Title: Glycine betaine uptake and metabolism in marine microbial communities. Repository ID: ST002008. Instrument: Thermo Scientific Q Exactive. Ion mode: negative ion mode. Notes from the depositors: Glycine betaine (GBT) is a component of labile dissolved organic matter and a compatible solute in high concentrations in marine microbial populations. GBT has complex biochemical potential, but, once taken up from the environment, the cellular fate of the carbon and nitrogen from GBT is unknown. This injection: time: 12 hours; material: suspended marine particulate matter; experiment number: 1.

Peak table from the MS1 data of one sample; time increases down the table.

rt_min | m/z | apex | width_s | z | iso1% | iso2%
3.21 | 121.0507 | 6.1e5 | 6 | - | - | -
3.21 | 159.0665 | 4.9e5 | 8 | - | - | -
3.21 | 96.0555 | 2.4e5 | 15 | - | - | -
3.22 | 133.0508 | 5.3e5 | 7 | - | - | -
3.22 | 227.8700 | 2.2e5 | 35 | - | - | -
3.24 | 120.0555 | 1.0e6 | 6 | - | - | -
3.24 | 145.0509 | 9.7e5 | 6 | - | - | -
3.24 | 92.0241 | 7.6e5 | 6 | - | - | -
3.24 | 171.0667 | 7.4e5 | 12 | - | - | -
3.24 | 130.0399 | 6.2e5 | 7 | - | - | -
3.24 | 118.0399 | 5.9e5 | 6 | - | - | -
3.24 | 105.0446 | 5.8e5 | 15 | - | - | -
3.24 | 186.0777 | 5.2e5 | 16 | - | - | -
3.24 | 136.0505 | 5.1e5 | 6 | - | - | -
3.24 | 134.0348 | 4.8e5 | 7 | - | - | -
3.24 | 110.0347 | 2.7e5 | 14 | - | - | -
3.24 | 162.0775 | 2.4e5 | 7 | - | - | -
3.24 | 325.1843 | 1.5e5 | 15 | - | - | -
3.24 | 92.0493 | 1.4e5 | 28 | - | - | -
3.27 | 100.9843 | 2.6e5 | 53 | - | - | -
3.29 | 91.0208 | 9.6e5 | 37 | - | - | -
3.30 | 65.9972 | 1.8e5 | 7 | - | - | -
3.32 | 136.0504 | 5.9e5 | 5 | - | - | -
3.32 | 163.0615 | 5.8e5 | 5 | - | - | -
3.32 | 147.0665 | 5.1e5 | 3 | - | - | -
3.32 | 123.0552 | 4.6e5 | 5 | - | - | -
3.32 | 173.0822 | 2.2e5 | 12 | - | - | -
3.32 | 134.0713 | 1.8e5 | 8 | - | - | -
3.32 | 135.0666 | 1.3e5 | 7 | - | - | -
3.35 | 110.9745 | 5.1e5 | 21 | - | - | -
3.35 | 93.0446 | 1.5e5 | 6 | - | - | -
3.35 | 336.3273 | 1.2e5 | 14 | - | - | -
3.35 | 100.0028 | 1.1e5 | 7 | - | - | -
3.35 | 80.9155 | 9.7e4 | 12 | - | - | -
3.36 | 249.9700 | 4.3e5 | 131 | - | - | -
3.38 | 227.8660 | 2.2e5 | 21 | - | - | -
3.38 | 122.9663 | 1.3e5 | 14 | - | - | -
3.38 | 96.9762 | 1.2e5 | 12 | - | - | -
3.40 | 227.2013 | 1.6e5 | 32 | - | - | -
3.40 | 60.9737 | 1.4e5 | 9 | - | - | -
